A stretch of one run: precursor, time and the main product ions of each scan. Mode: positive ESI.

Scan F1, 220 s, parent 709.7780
peak 103.0565 / 3; peak 120.0811 / 100; peak 121.0835 / 9; peak 141.0653 / 3; peak 159.0762 / 6; peak 177.0871 / 65; peak 178.0901 / 8; peak 207.1130 / 14;
peak 208.1140 / 3; peak 214.1181 / 3; peak 217.0982 / 3; peak 235.1084 / 18; peak 240.1338 / 15; peak 241.1334 / 3; peak 267.1489 / 3; peak 268.1292 / 3;
peak 306.1413 / 5; peak 324.1593 / 9; peak 337.1507 / 9; peak 346.1402 / 7; peak 354.1784 / 3; peak 364.1626 / 3; peak 382.1716 / 8; peak 404.1641 / 3;
peak 479.1888 / 3; peak 480.1758 / 3; peak 497.2013 / 11; peak 519.1791 / 4; peak 550.2268 / 7; peak 571.2114 / 3; peak 572.2070 / 3; peak 576.2102 / 3;
peak 594.2121 / 4; peak 611.2341 / 3; peak 634.2152 / 3; peak 679.2724 / 6

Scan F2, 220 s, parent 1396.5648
peak 373.1380 / 13; peak 382.1717 / 14; peak 430.1555 / 10; peak 497.1995 / 27; peak 594.2159 / 10; peak 611.2405 / 41; peak 612.2374 / 16; peak 657.2891 / 31;
peak 658.2921 / 11; peak 723.2599 / 14; peak 740.2842 / 100; peak 741.2834 / 46; peak 742.2849 / 15; peak 786.3377 / 9; peak 851.3206 / 10; peak 852.3052 / 22;
peak 853.2992 / 10; peak 869.3257 / 53; peak 870.3232 / 28; peak 871.3296 / 10; peak 908.3409 / 11; peak 909.3259 / 24; peak 910.3296 / 14; peak 926.3515 / 50;
peak 927.3492 / 33; peak 928.3473 / 9; peak 1028.3988 / 10; peak 1045.4204 / 15; peak 1046.4250 / 10; peak 1056.3961 / 12; peak 1073.4231 / 50; peak 1074.4127 / 35;
peak 1075.4142 / 14; peak 1220.4801 / 19; peak 1221.4865 / 16; peak 1396.5685 / 9

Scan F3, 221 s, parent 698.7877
peak 103.0543 / 3; peak 120.0809 / 100; peak 121.0839 / 11; peak 159.0772 / 7; peak 177.0876 / 73; peak 178.0899 / 6; peak 185.0555 / 5; peak 205.0979 / 4;
peak 207.1131 / 14; peak 214.1190 / 6; peak 217.0974 / 4; peak 230.0779 / 9; peak 235.1087 / 21; peak 240.1345 / 21; peak 244.0950 / 7; peak 267.1502 / 4;
peak 268.1297 / 9; peak 306.1450 / 7; peak 316.1210 / 3; peak 324.1560 / 9; peak 327.0978 / 4; peak 337.1516 / 12; peak 344.1222 / 4; peak 345.1046 / 5;
peak 354.1786 / 5; peak 373.1351 / 5; peak 382.1737 / 10; peak 430.1564 / 5; peak 480.1759 / 5; peak 497.1992 / 15; peak 498.1978 / 4; peak 549.2016 / 4;
peak 566.2275 / 3; peak 594.2188 / 6; peak 611.2456 / 7; peak 612.2346 / 4

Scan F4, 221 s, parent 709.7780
peak 103.0531 / 5; peak 120.0814 / 100; peak 121.0836 / 12; peak 159.0791 / 7; peak 177.0530 / 5; peak 177.0871 / 65; peak 178.0922 / 8; peak 185.0569 / 5;
peak 199.0700 / 4; peak 207.1112 / 14; peak 214.1160 / 7; peak 217.0967 / 8; peak 230.0768 / 5; peak 235.1061 / 16; peak 236.1073 / 5; peak 240.1308 / 13;
peak 241.1278 / 4; peak 244.0910 / 7; peak 267.1455 / 6; peak 299.0951 / 6; peak 306.1483 / 9; peak 307.1392 / 6; peak 324.0780 / 4; peak 324.1574 / 6;
peak 325.1616 / 5; peak 337.1534 / 5; peak 346.1391 / 10; peak 354.1793 / 6; peak 373.1343 / 7; peak 404.1584 / 6; peak 479.1911 / 4; peak 497.1953 / 5;
peak 519.1664 / 6; peak 550.2270 / 11; peak 594.2259 / 4; peak 622.0454 / 4

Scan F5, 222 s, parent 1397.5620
peak 120.0794 / 15; peak 244.0938 / 27; peak 373.1353 / 26; peak 382.1717 / 23; peak 430.1613 / 19; peak 497.2030 / 41; peak 498.1868 / 20; peak 594.2176 / 18;
peak 611.2437 / 20; peak 612.2317 / 43; peak 657.2857 / 34; peak 658.2916 / 19; peak 723.2578 / 24; peak 724.2433 / 16; peak 740.2840 / 92; peak 741.2732 / 100;
peak 742.2726 / 30; peak 852.2968 / 30; peak 853.2840 / 24; peak 869.3206 / 39; peak 870.3126 / 71; peak 871.3141 / 24; peak 900.3759 / 15; peak 909.3266 / 28;
peak 910.3227 / 21; peak 926.3445 / 43; peak 927.3361 / 62; peak 928.3408 / 26; peak 1046.3978 / 15; peak 1056.3943 / 18; peak 1073.4167 / 23; peak 1074.4102 / 56;
peak 1075.4071 / 34; peak 1220.4791 / 15; peak 1221.4712 / 27; peak 1397.5553 / 15

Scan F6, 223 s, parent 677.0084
peak 110.0709 / 38; peak 127.0871 / 15; peak 141.0677 / 9; peak 155.0814 / 39; peak 169.1345 / 15; peak 185.0941 / 9; peak 196.1422 / 17; peak 197.1289 / 30;
peak 213.0856 / 19; peak 214.1575 / 45; peak 224.1339 / 10; peak 225.1222 / 56; peak 242.1488 / 40; peak 263.1398 / 100; peak 264.1418 / 20; peak 281.1566 / 15;
peak 282.1455 / 23; peak 299.1728 / 63; peak 300.1723 / 10; peak 310.1359 / 22; peak 327.1643 / 10; peak 350.1544 / 10; peak 366.2472 / 11; peak 367.1548 / 8;
peak 372.1632 / 14; peak 382.1925 / 9; peak 394.2442 / 16; peak 400.2012 / 9; peak 418.2055 / 8; peak 421.1873 / 11; peak 443.2069 / 10; peak 464.2192 / 27;
peak 466.2252 / 9; peak 492.2193 / 17; peak 655.2723 / 12; peak 656.2875 / 9

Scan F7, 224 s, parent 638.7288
peak 120.0807 / 100; peak 121.0845 / 10; peak 166.0858 / 16; peak 177.1013 / 4; peak 240.1331 / 10; peak 268.1301 / 5; peak 311.1009 / 6; peak 313.1558 / 5;
peak 317.0939 / 5; peak 325.0995 / 16; peak 337.1497 / 8; peak 341.1146 / 5; peak 376.1270 / 9; peak 432.1295 / 4; peak 437.1451 / 9; peak 438.1500 / 4;
peak 440.1444 / 15; peak 448.1435 / 6; peak 454.1402 / 12; peak 463.1572 / 5; peak 482.6544 / 16; peak 483.1521 / 9; peak 491.6574 / 19; peak 492.1605 / 7;
peak 542.1882 / 9; peak 542.6863 / 8; peak 552.1670 / 8; peak 556.1860 / 5; peak 556.6823 / 9; peak 565.1899 / 40; peak 565.6932 / 21; peak 566.1942 / 8;
peak 616.1536 / 9; peak 630.2192 / 5; peak 633.1836 / 6; peak 638.7244 / 73

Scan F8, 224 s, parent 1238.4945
peak 244.0925 / 8; peak 373.1353 / 10; peak 382.1731 / 15; peak 430.1559 / 8; peak 497.1995 / 28; peak 498.2004 / 7; peak 499.2162 / 7; peak 566.2214 / 7;
peak 594.2171 / 11; peak 611.2429 / 31; peak 612.2405 / 13; peak 628.2605 / 8; peak 722.2734 / 8; peak 723.2635 / 14; peak 724.2632 / 7; peak 740.2847 / 100;
peak 741.2861 / 39; peak 742.2927 / 12; peak 851.3152 / 7; peak 852.3014 / 22; peak 853.3043 / 8; peak 869.3268 / 39; peak 870.3290 / 18; peak 908.3368 / 6;
peak 909.3257 / 22; peak 910.3260 / 9; peak 926.3503 / 38; peak 927.3495 / 18; peak 928.3517 / 6; peak 1045.4233 / 10; peak 1056.3948 / 6; peak 1073.4163 / 35;
peak 1074.4180 / 20; peak 1075.4178 / 7; peak 1221.4751 / 7; peak 1238.4928 / 11

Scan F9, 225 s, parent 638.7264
peak 120.0809 / 100; peak 121.0839 / 7; peak 166.0859 / 14; peak 177.1019 / 6; peak 232.0880 / 4; peak 240.1362 / 9; peak 268.1279 / 6; peak 311.1041 / 8;
peak 317.0957 / 7; peak 325.0994 / 14; peak 337.1508 / 5; peak 376.1231 / 9; peak 382.1728 / 4; peak 437.1451 / 10; peak 438.1380 / 4; peak 440.1441 / 11;
peak 448.1451 / 6; peak 454.1423 / 15; peak 463.1614 / 5; peak 482.6536 / 14; peak 483.1481 / 13; peak 491.6601 / 16; peak 492.1555 / 7; peak 505.1615 / 4;
peak 542.1916 / 8; peak 542.6900 / 5; peak 552.1733 / 7; peak 556.1815 / 6; peak 556.6815 / 4; peak 565.1931 / 27; peak 565.6937 / 18; peak 566.1943 / 9;
peak 616.1583 / 8; peak 630.2169 / 4; peak 633.1882 / 6; peak 638.7260 / 53

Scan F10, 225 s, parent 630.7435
peak 102.0531 / 3; peak 103.0567 / 3; peak 120.0808 / 100; peak 121.0841 / 9; peak 139.0965 / 2; peak 149.0590 / 3; peak 166.0864 / 51; peak 167.0868 / 5;
peak 169.0637 / 4; peak 177.1006 / 11; peak 212.0634 / 2; peak 214.1166 / 3; peak 230.0778 / 7; peak 240.1343 / 11; peak 241.1370 / 2; peak 244.0927 / 2;
peak 268.1356 / 3; peak 313.1522 / 7; peak 337.1493 / 7; peak 344.1183 / 4; peak 374.1335 / 3; peak 382.1742 / 4; peak 392.1561 / 6; peak 447.1966 / 8;
peak 470.1488 / 2; peak 480.1673 / 3; peak 497.2021 / 4; peak 503.1839 / 3; peak 519.1838 / 6; peak 536.1989 / 4; peak 571.2150 / 6; peak 611.2402 / 2;
peak 617.2134 / 4

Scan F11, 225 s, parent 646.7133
peak 120.0809 / 100; peak 121.0859 / 7; peak 136.0776 / 6; peak 149.0591 / 4; peak 166.0851 / 27; peak 169.0638 / 4; peak 177.1031 / 6; peak 214.1286 / 5;
peak 230.0746 / 5; peak 240.1367 / 7; peak 252.1379 / 6; peak 303.0712 / 4; peak 307.1365 / 5; peak 313.1524 / 9; peak 328.0341 / 3; peak 333.0787 / 8;
peak 339.0683 / 4; peak 353.0140 / 4; peak 357.0890 / 6; peak 366.0974 / 4; peak 435.1154 / 4; peak 436.0848 / 8; peak 453.0541 / 4; peak 453.1164 / 8;
peak 454.1228 / 5; peak 471.0903 / 4; peak 491.1400 / 5; peak 497.0972 / 3; peak 510.0480 / 4; peak 535.1064 / 4; peak 550.1712 / 4; peak 553.1158 / 4;
peak 564.0542 / 4; peak 564.1503 / 3; peak 586.1254 / 4; peak 646.7125 / 5

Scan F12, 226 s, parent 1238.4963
peak 230.0768 / 7; peak 240.1351 / 7; peak 244.0935 / 11; peak 268.1282 / 7; peak 344.1205 / 8; peak 373.1355 / 17; peak 382.1730 / 23; peak 430.1591 / 12;
peak 473.1651 / 7; peak 480.1759 / 7; peak 497.1998 / 40; peak 498.1991 / 12; peak 499.2128 / 8; peak 566.2250 / 7; peak 594.2168 / 16; peak 611.2443 / 32;
peak 612.2378 / 18; peak 628.2625 / 10; peak 722.2772 / 10; peak 723.2631 / 18; peak 724.2560 / 7; peak 740.2856 / 100; peak 741.2839 / 51; peak 742.2881 / 16;
peak 835.2808 / 7; peak 851.3171 / 8; peak 852.3033 / 21; peak 853.3082 / 10; peak 869.3255 / 31; peak 870.3239 / 17; peak 909.3270 / 18; peak 910.3206 / 9;
peak 926.3467 / 29; peak 927.3454 / 21; peak 1073.4178 / 21; peak 1074.4077 / 14

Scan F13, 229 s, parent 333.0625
peak 170.0839 / 2; peak 187.0856 / 3; peak 192.0763 / 2; peak 197.0669 / 3; peak 198.0793 / 11; peak 199.0902 / 3; peak 199.1234 / 3; peak 200.1032 / 3;
peak 209.1084 / 3; peak 210.0929 / 4; peak 211.0895 / 3; peak 212.0969 / 7; peak 213.1014 / 26; peak 214.1028 / 5; peak 225.0660 / 9; peak 226.0742 / 42;
peak 227.0449 / 2; peak 227.0804 / 11; peak 227.1182 / 13; peak 228.0765 / 2; peak 228.1193 / 3; peak 229.0991 / 15; peak 229.1317 / 2; peak 237.1069 / 2;
peak 239.0760 / 2; peak 240.0901 / 15; peak 241.0968 / 100; peak 242.0990 / 22; peak 255.1125 / 25; peak 256.1143 / 5; peak 257.1288 / 9; peak 270.1181 / 2;
peak 283.1077 / 20; peak 284.1105 / 4; peak 331.2108 / 4; peak 333.0599 / 4

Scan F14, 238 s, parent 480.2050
peak 107.0514 / 7; peak 133.0643 / 7; peak 135.0802 / 74; peak 165.0545 / 5; peak 167.0996 / 5; peak 171.0821 / 9; peak 173.0956 / 27; peak 177.0477 / 5;
peak 177.0909 / 5; peak 191.0646 / 5; peak 191.1028 / 8; peak 193.0863 / 6; peak 202.1193 / 5; peak 207.0854 / 17; peak 209.0622 / 5; peak 209.0800 / 6;
peak 209.1188 / 100; peak 210.1314 / 9; peak 223.0756 / 12; peak 239.1566 / 5; peak 251.1292 / 11; peak 295.1127 / 5; peak 329.1074 / 5; peak 331.2282 / 8;
peak 339.1788 / 5; peak 345.1060 / 5; peak 359.2476 / 5; peak 421.2185 / 11; peak 463.1786 / 5; peak 480.2078 / 8

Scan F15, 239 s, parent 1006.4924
peak 110.0716 / 18; peak 155.0826 / 11; peak 235.1181 / 7; peak 263.1378 / 100; peak 264.1422 / 19; peak 310.1409 / 16; peak 367.2336 / 31; peak 368.2319 / 6;
peak 382.1875 / 7; peak 383.1855 / 6; peak 395.2284 / 33; peak 396.2334 / 11; peak 400.1980 / 13; peak 409.2116 / 11; peak 418.2082 / 15; peak 419.2074 / 5;
peak 446.2047 / 12; peak 464.2144 / 28; peak 465.2177 / 6; peak 466.2194 / 6; peak 492.2618 / 6; peak 535.2827 / 9; peak 549.2986 / 12; peak 550.3036 / 6;
peak 563.2861 / 21; peak 655.2751 / 8; peak 731.8319 / 8; peak 732.3354 / 6; peak 775.3577 / 5; peak 792.3414 / 7; peak 808.8737 / 10; peak 809.3755 / 20;
peak 809.8859 / 10; peak 842.3830 / 7; peak 875.4266 / 10; peak 1006.4940 / 46

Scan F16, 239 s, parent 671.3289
peak 110.0708 / 32; peak 127.0872 / 26; peak 155.0824 / 61; peak 181.1163 / 8; peak 197.1268 / 24; peak 209.1027 / 7; peak 213.0856 / 23; peak 217.1399 / 7;
peak 225.1271 / 20; peak 226.1314 / 7; peak 235.1203 / 7; peak 240.1076 / 7; peak 252.1367 / 7; peak 254.1504 / 12; peak 263.1374 / 100; peak 264.1406 / 19;
peak 310.1383 / 20; peak 350.1409 / 10; peak 367.1397 / 8; peak 367.1636 / 11; peak 367.2441 / 10; peak 368.2358 / 8; peak 372.1673 / 8; peak 381.2119 / 12;
peak 382.1933 / 10; peak 393.1759 / 9; peak 400.1932 / 9; peak 409.2107 / 16; peak 415.2109 / 10; peak 416.2085 / 7; peak 421.1821 / 13; peak 439.2317 / 8;
peak 443.2131 / 8; peak 464.2240 / 16; peak 563.2684 / 10; peak 635.2970 / 10

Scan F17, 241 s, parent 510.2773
peak 509.2751 / 100; peak 510.2797 / 35

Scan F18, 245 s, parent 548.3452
peak 87.0237 / 5; peak 87.0427 / 5; peak 89.0618 / 41; peak 103.0221 / 12; peak 115.0762 / 12; peak 119.0519 / 39; peak 121.0350 / 7; peak 121.0568 / 7;
peak 133.0858 / 100; peak 145.0651 / 13; peak 146.0783 / 7; peak 147.0466 / 62; peak 148.0508 / 8; peak 159.1042 / 13; peak 163.0795 / 36; peak 165.0560 / 7;
peak 177.1135 / 12; peak 187.1139 / 5; peak 189.0929 / 27; peak 190.0992 / 8; peak 191.0770 / 6; peak 191.1049 / 7; peak 203.1293 / 9; peak 207.1058 / 56;
peak 233.1281 / 13; peak 251.1004 / 5; peak 251.1341 / 21; peak 277.1471 / 5; peak 286.1219 / 5; peak 289.1319 / 5; peak 295.1565 / 6; peak 351.0294 / 5;
peak 373.2356 / 5; peak 471.2558 / 6; peak 513.3221 / 8

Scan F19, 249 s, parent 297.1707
peak 110.0648 / 6; peak 118.0660 / 8; peak 120.0809 / 9; peak 122.0958 / 6; peak 124.0736 / 24; peak 125.0842 / 6; peak 136.0750 / 25; peak 138.0882 / 8;
peak 149.0117 / 5; peak 162.0897 / 7; peak 164.0712 / 36; peak 165.0660 / 6; peak 180.1030 / 12; peak 181.1043 / 7; peak 181.1257 / 6; peak 197.1054 / 8;
peak 211.1214 / 41; peak 212.1285 / 17; peak 223.1312 / 6; peak 224.1342 / 15; peak 225.1372 / 25; peak 226.1457 / 16; peak 227.1458 / 5; peak 237.1645 / 6;
peak 239.1567 / 10; peak 265.1333 / 17; peak 268.1366 / 7; peak 269.1258 / 25; peak 270.1367 / 16; peak 271.1467 / 24; peak 283.1451 / 22; peak 284.1082 / 6;
peak 284.1440 / 16; peak 285.1599 / 100; peak 286.1653 / 14; peak 295.2071 / 7

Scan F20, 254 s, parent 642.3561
peak 89.0607 / 7; peak 90.0632 / 9; peak 110.0667 / 11; peak 145.0706 / 26; peak 159.1035 / 12; peak 163.0808 / 7; peak 166.0877 / 8; peak 177.1126 / 8;
peak 195.1136 / 10; peak 207.1034 / 9; peak 233.1166 / 8; peak 319.2499 / 12; peak 337.2542 / 9; peak 343.1656 / 7; peak 412.2769 / 10; peak 573.1439 / 8;
peak 602.0243 / 11; peak 642.3558 / 100

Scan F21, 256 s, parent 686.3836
peak 187.0765 / 2; peak 221.1326 / 1; peak 399.1798 / 1; peak 415.1406 / 2; peak 431.1097 / 2; peak 437.1255 / 2; peak 489.0752 / 1; peak 686.3834 / 100

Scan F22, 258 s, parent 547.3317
peak 197.0803 / 100; peak 198.0865 / 12; peak 203.1145 / 5; peak 255.0866 / 5; peak 331.2208 / 5; peak 375.1822 / 12; peak 412.2894 / 4; peak 415.1421 / 8;
peak 452.2788 / 4; peak 545.1958 / 12

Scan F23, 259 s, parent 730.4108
peak 89.0609 / 4; peak 120.0844 / 3; peak 128.0753 / 3; peak 133.0910 / 4; peak 136.0756 / 6; peak 159.0860 / 4; peak 184.0704 / 8; peak 195.1168 / 3;
peak 221.1284 / 13; peak 222.1319 / 5; peak 232.1391 / 7; peak 255.2057 / 3; peak 287.1594 / 4; peak 295.0897 / 5; peak 298.1832 / 3; peak 371.0869 / 3;
peak 423.7742 / 3; peak 505.8174 / 3; peak 569.0815 / 3; peak 576.5768 / 3; peak 578.2546 / 3; peak 622.0107 / 3; peak 666.4190 / 3; peak 721.9319 / 3;
peak 730.4101 / 100

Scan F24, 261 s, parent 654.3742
peak 88.0646 / 4; peak 110.0683 / 5; peak 120.0807 / 5; peak 133.0840 / 5; peak 155.0681 / 8; peak 177.1133 / 4; peak 181.1333 / 4; peak 188.0705 / 4;
peak 199.0986 / 5; peak 246.0992 / 4; peak 259.1205 / 6; peak 263.1297 / 4; peak 271.1495 / 4; peak 299.1336 / 5; peak 372.1663 / 4; peak 408.9665 / 4;
peak 439.1720 / 5; peak 476.2499 / 4; peak 484.2495 / 4; peak 489.0633 / 4; peak 500.2220 / 4; peak 517.1640 / 4; peak 595.3309 / 4; peak 619.2317 / 5;
peak 621.2293 / 4; peak 622.0204 / 8; peak 654.3773 / 100

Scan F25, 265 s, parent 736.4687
peak 87.0422 / 4; peak 89.0607 / 32; peak 115.0714 / 6; peak 117.0902 / 9; peak 120.0801 / 5; peak 129.0900 / 9; peak 131.0705 / 10; peak 133.0858 / 100;
peak 134.0900 / 8; peak 136.0753 / 5; peak 147.1193 / 3; peak 159.1051 / 7; peak 171.0639 / 3; peak 175.0935 / 3; peak 175.1124 / 3; peak 176.1051 / 3;
peak 177.1119 / 48; peak 178.1170 / 5; peak 184.0730 / 8; peak 187.1141 / 4; peak 219.1252 / 7; peak 221.1408 / 8; peak 265.1709 / 4; peak 306.1397 / 4;
peak 347.1765 / 4; peak 353.2138 / 4; peak 410.9594 / 3; peak 441.2648 / 5; peak 505.2334 / 4; peak 581.0115 / 4; peak 589.0568 / 3; peak 661.4081 / 3;
peak 670.1042 / 3; peak 716.3955 / 3; peak 719.4481 / 3; peak 736.4675 / 21

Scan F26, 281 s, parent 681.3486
peak 166.0847 / 6; peak 186.1305 / 4; peak 192.1014 / 100; peak 193.1068 / 16; peak 194.1182 / 22; peak 204.1017 / 11; peak 219.0890 / 4; peak 220.0993 / 13;
peak 249.1236 / 4; peak 264.0820 / 15; peak 266.1031 / 53; peak 267.1027 / 18; peak 301.1549 / 27; peak 302.1557 / 6; peak 303.1696 / 14; peak 304.1713 / 5;
peak 315.1339 / 5; peak 317.1837 / 11; peak 318.1919 / 6; peak 319.1960 / 5; peak 327.1772 / 4; peak 343.1666 / 19; peak 344.1760 / 10; peak 345.1714 / 4;
peak 345.1982 / 4; peak 367.1624 / 4; peak 368.1766 / 5; peak 385.1812 / 5; peak 389.1668 / 14; peak 391.1804 / 5; peak 411.1546 / 5; peak 429.1688 / 7;
peak 494.2688 / 10; peak 554.2538 / 4; peak 556.2791 / 5; peak 622.0266 / 7

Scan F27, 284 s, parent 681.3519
peak 126.0934 / 6; peak 192.1022 / 100; peak 193.1031 / 5; peak 194.1174 / 25; peak 199.0204 / 6; peak 203.0827 / 6; peak 204.0989 / 10; peak 216.0844 / 5;
peak 220.0986 / 18; peak 221.0887 / 6; peak 248.0949 / 7; peak 264.0850 / 13; peak 266.1035 / 45; peak 299.1391 / 10; peak 301.1540 / 23; peak 303.1764 / 16;
peak 315.1361 / 8; peak 317.1836 / 12; peak 318.1878 / 9; peak 327.1443 / 6; peak 327.1725 / 12; peak 329.1912 / 7; peak 331.2263 / 6; peak 343.1661 / 11;
peak 344.1623 / 11; peak 359.1420 / 5; peak 371.1595 / 6; peak 375.1596 / 6; peak 385.1766 / 6; peak 389.1710 / 10; peak 391.1784 / 7; peak 392.1886 / 6;
peak 429.1684 / 12; peak 492.2523 / 13; peak 554.2595 / 8; peak 557.2588 / 6

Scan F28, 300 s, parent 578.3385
peak 89.0627 / 5; peak 91.0566 / 5; peak 119.0546 / 9; peak 133.0192 / 5; peak 133.0888 / 6; peak 145.0715 / 8; peak 147.0475 / 20; peak 149.0464 / 21;
peak 163.0786 / 16; peak 167.0275 / 5; peak 167.0565 / 100; peak 168.0596 / 21; peak 169.0325 / 9; peak 169.0571 / 8; peak 169.1313 / 5; peak 171.0432 / 4;
peak 177.1101 / 14; peak 184.0718 / 31; peak 184.9927 / 5; peak 185.0759 / 6; peak 189.1699 / 5; peak 193.0656 / 5; peak 195.0523 / 13; peak 207.1066 / 14;
peak 221.1297 / 5; peak 237.0883 / 5; peak 250.0832 / 5; peak 251.1362 / 5; peak 264.2701 / 5; peak 343.1337 / 5

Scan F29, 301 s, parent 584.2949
peak 89.0587 / 10; peak 159.1139 / 7; peak 166.0875 / 6; peak 167.0576 / 28; peak 184.0748 / 21; peak 195.0453 / 17; peak 208.9799 / 6; peak 227.1168 / 6;
peak 241.1309 / 12; peak 267.1176 / 9; peak 285.1273 / 32; peak 286.1118 / 6; peak 288.1281 / 6; peak 299.1394 / 25; peak 300.1415 / 16; peak 301.1490 / 10;
peak 464.2170 / 7; peak 476.0059 / 10; peak 512.2399 / 6; peak 558.0142 / 49; peak 559.0230 / 11; peak 584.2949 / 100

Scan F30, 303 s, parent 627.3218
peak 133.0847 / 1; peak 169.0310 / 1; peak 171.1213 / 1; peak 173.1308 / 1; peak 194.1190 / 5; peak 195.1235 / 3; peak 258.9675 / 1; peak 287.1372 / 2;
peak 289.1597 / 1; peak 299.1367 / 1; peak 317.1902 / 1; peak 346.1971 / 1; peak 370.1335 / 1; peak 381.3155 / 1; peak 394.9713 / 1; peak 409.1958 / 1;
peak 413.3000 / 1; peak 414.2960 / 1; peak 422.1954 / 1; peak 464.1684 / 1; peak 464.2177 / 5; peak 465.2220 / 2; peak 477.9971 / 2; peak 482.2328 / 3;
peak 483.2346 / 2; peak 484.2370 / 1; peak 500.1779 / 1; peak 500.2403 / 3; peak 501.2339 / 2; peak 542.0179 / 2; peak 607.3178 / 1; peak 624.0325 / 13;
peak 625.0329 / 4; peak 627.3206 / 100

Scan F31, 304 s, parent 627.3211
peak 83.0376 / 3; peak 167.0538 / 7; peak 194.1196 / 27; peak 195.0466 / 3; peak 195.1234 / 8; peak 225.0457 / 3; peak 301.1433 / 3; peak 302.1397 / 3;
peak 313.2213 / 3; peak 363.1122 / 3; peak 381.2772 / 4; peak 393.9707 / 3; peak 414.2999 / 5; peak 415.9819 / 4; peak 450.1899 / 3; peak 464.2122 / 3;
peak 478.0082 / 8; peak 479.9957 / 5; peak 542.0139 / 4; peak 543.0223 / 4; peak 560.0245 / 3; peak 589.2857 / 3; peak 622.0262 / 3; peak 623.9468 / 3;
peak 624.0372 / 40; peak 625.0363 / 13; peak 627.3190 / 100

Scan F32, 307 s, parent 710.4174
peak 77.0093 / 5; peak 84.0805 / 5; peak 87.0432 / 4; peak 89.0636 / 11; peak 115.0835 / 5; peak 119.0515 / 14; peak 120.0792 / 9; peak 133.0883 / 21;
peak 145.0648 / 12; peak 147.0458 / 14; peak 149.0427 / 20; peak 150.0454 / 9; peak 159.1059 / 12; peak 163.0780 / 21; peak 167.0556 / 100; peak 168.0542 / 13;
peak 169.0359 / 15; peak 175.0590 / 7; peak 177.1138 / 19; peak 186.0778 / 6; peak 189.0980 / 15; peak 191.0708 / 8; peak 195.0524 / 29; peak 205.0625 / 4;
peak 207.1048 / 20; peak 208.1162 / 8; peak 221.1389 / 11; peak 237.0985 / 7; peak 251.1285 / 20; peak 282.1261 / 4; peak 358.1852 / 5; peak 485.2036 / 5;
peak 601.3674 / 5; peak 672.1219 / 4

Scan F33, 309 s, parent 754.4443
peak 89.0598 / 7; peak 109.1051 / 4; peak 119.0532 / 9; peak 120.0552 / 3; peak 133.0846 / 20; peak 133.1170 / 3; peak 136.0758 / 5; peak 145.0681 / 9;
peak 147.0148 / 3; peak 147.0452 / 11; peak 149.0489 / 14; peak 160.0987 / 4; peak 163.0771 / 13; peak 167.0558 / 70; peak 168.0580 / 12; peak 169.0375 / 9;
peak 177.0409 / 4; peak 177.1106 / 9; peak 184.0728 / 100; peak 185.1087 / 3; peak 187.1136 / 3; peak 189.0934 / 6; peak 195.0309 / 5; peak 195.0516 / 10;
peak 203.1260 / 4; peak 207.1064 / 15; peak 208.1053 / 3; peak 237.1010 / 5; peak 251.1314 / 11; peak 281.1241 / 4; peak 295.1555 / 5; peak 371.2292 / 3;
peak 386.6902 / 3; peak 598.2496 / 3; peak 645.3874 / 4; peak 752.1236 / 4

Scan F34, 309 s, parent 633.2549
peak 136.0745 / 5; peak 191.0889 / 7; peak 191.1218 / 5; peak 203.0840 / 5; peak 205.0921 / 7; peak 225.0910 / 6; peak 227.1162 / 5; peak 241.0638 / 6;
peak 241.0956 / 20; peak 255.1146 / 37; peak 256.1155 / 9; peak 271.1241 / 5; peak 283.1102 / 29; peak 284.1112 / 12; peak 285.1166 / 8; peak 286.1269 / 6;
peak 297.1157 / 6; peak 299.1409 / 100; peak 300.1392 / 27; peak 301.1177 / 52; peak 302.1195 / 9; peak 303.1344 / 7; peak 311.1093 / 6; peak 315.1362 / 34;
peak 316.1414 / 7; peak 317.1133 / 10; peak 329.1120 / 9; peak 341.1153 / 7; peak 351.1364 / 6; peak 383.1620 / 9; peak 411.1480 / 8; peak 425.1338 / 9;
peak 430.1769 / 7; peak 443.1481 / 14; peak 597.2426 / 6; peak 633.2576 / 44

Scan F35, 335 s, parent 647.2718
peak 115.0381 / 4; peak 148.0737 / 2; peak 189.1041 / 2; peak 190.0849 / 8; peak 205.0979 / 6; peak 207.1141 / 3; peak 212.1044 / 2; peak 229.0971 / 2;
peak 239.1263 / 2; peak 255.1128 / 5; peak 255.1418 / 2; peak 271.1067 / 5; peak 273.1243 / 2; peak 283.1082 / 4; peak 284.1211 / 3; peak 285.1217 / 3;
peak 286.1317 / 4; peak 299.1391 / 100; peak 300.1432 / 19; peak 301.1198 / 4; peak 301.1504 / 4; peak 302.1277 / 2; peak 304.1181 / 2; peak 317.1176 / 4;
peak 326.1257 / 2; peak 327.1314 / 11; peak 329.1480 / 4; peak 331.1287 / 6; peak 383.1618 / 4; peak 413.1707 / 2; peak 425.1694 / 2; peak 441.1661 / 10;
peak 442.1706 / 3; peak 443.1755 / 8; peak 444.1786 / 3; peak 647.2747 / 10

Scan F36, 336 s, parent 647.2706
peak 148.0753 / 4; peak 162.0839 / 2; peak 190.0873 / 4; peak 205.0963 / 5; peak 229.0990 / 2; peak 230.0851 / 2; peak 241.1306 / 2; peak 255.1112 / 6;
peak 271.1046 / 2; peak 271.1410 / 4; peak 273.1223 / 4; peak 285.1187 / 2; peak 286.1328 / 2; peak 287.1352 / 2; peak 299.1391 / 100; peak 300.1403 / 20;
peak 301.1174 / 6; peak 301.1451 / 5; peak 313.1132 / 2; peak 317.1161 / 2; peak 326.1268 / 3; peak 327.1333 / 5; peak 328.1427 / 2; peak 329.1457 / 2;
peak 331.1274 / 4; peak 349.1418 / 2; peak 381.1504 / 3; peak 383.1537 / 2; peak 411.1559 / 2; peak 413.1739 / 3; peak 441.1635 / 11; peak 442.1714 / 3;
peak 443.1770 / 7; peak 444.1838 / 3; peak 645.3004 / 2; peak 647.2690 / 13

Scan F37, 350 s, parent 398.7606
peak 110.0689 / 5; peak 115.9617 / 9; peak 124.9996 / 7; peak 163.0157 / 12; peak 181.0336 / 9; peak 184.0765 / 10; peak 207.0518 / 6; peak 216.9777 / 7;
peak 217.1791 / 5; peak 251.0918 / 6; peak 257.1043 / 6; peak 264.2722 / 9; peak 313.1830 / 8; peak 313.2072 / 6; peak 319.1946 / 30; peak 331.2114 / 24;
peak 337.2038 / 100; peak 338.2055 / 10; peak 339.2147 / 10; peak 341.1852 / 5; peak 357.2312 / 8; peak 393.9785 / 5

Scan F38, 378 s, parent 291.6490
peak 86.0987 / 3; peak 98.9843 / 4; peak 104.1088 / 36; peak 105.0686 / 6; peak 112.9906 / 8; peak 124.9999 / 22; peak 131.0022 / 8; peak 136.9323 / 11;
peak 149.0124 / 9; peak 154.9444 / 10; peak 162.9473 / 16; peak 163.0174 / 7; peak 166.0658 / 6; peak 167.0223 / 5; peak 172.9508 / 13; peak 180.9568 / 7;
peak 181.0271 / 4; peak 184.0222 / 4; peak 184.0741 / 100; peak 185.0746 / 8; peak 187.0334 / 4; peak 189.0376 / 4; peak 190.9640 / 30; peak 192.9610 / 5;
peak 198.9685 / 17; peak 210.9698 / 6; peak 214.9621 / 7; peak 216.9797 / 58; peak 228.9801 / 25; peak 234.9887 / 4; peak 240.1003 / 6; peak 244.0303 / 6;
peak 246.9904 / 7; peak 251.0891 / 4; peak 254.9993 / 5; peak 258.0457 / 3

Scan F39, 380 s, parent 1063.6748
peak 104.1078 / 18; peak 105.1112 / 1; peak 184.0742 / 41; peak 185.0777 / 2; peak 258.1115 / 1; peak 502.3313 / 5; peak 503.3345 / 1; peak 520.3417 / 100;
peak 521.3449 / 26; peak 522.3477 / 4; peak 526.3314 / 5; peak 527.3354 / 1; peak 534.3573 / 1; peak 542.3235 / 2; peak 544.3418 / 96; peak 545.3450 / 27;
peak 546.3480 / 5; peak 558.3574 / 1; peak 623.4420 / 1; peak 647.4431 / 1; peak 1063.6757 / 30

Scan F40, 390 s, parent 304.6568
peak 104.1084 / 38; peak 105.0672 / 5; peak 112.9925 / 6; peak 115.0566 / 4; peak 117.0708 / 5; peak 125.0015 / 23; peak 128.0662 / 4; peak 130.9980 / 9;
peak 131.0853 / 4; peak 136.9334 / 7; peak 145.1035 / 6; peak 149.0143 / 9; peak 154.9406 / 5; peak 159.1176 / 4; peak 162.9459 / 14; peak 163.0119 / 5;
peak 166.0676 / 4; peak 167.0172 / 5; peak 172.9524 / 24; peak 174.9535 / 4; peak 180.9634 / 4; peak 181.0209 / 5; peak 184.0747 / 100; peak 185.0770 / 5;
peak 190.9645 / 48; peak 192.9655 / 8; peak 198.9697 / 11; peak 208.0041 / 4; peak 216.9442 / 6; peak 216.9798 / 51; peak 226.0134 / 4; peak 228.9817 / 12;
peak 231.0932 / 4; peak 236.9832 / 4; peak 240.1045 / 8; peak 246.9952 / 8

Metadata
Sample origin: Homo sapiens
Instrument: maXis
Material: plasma
Title: S aureus infection biomarkers
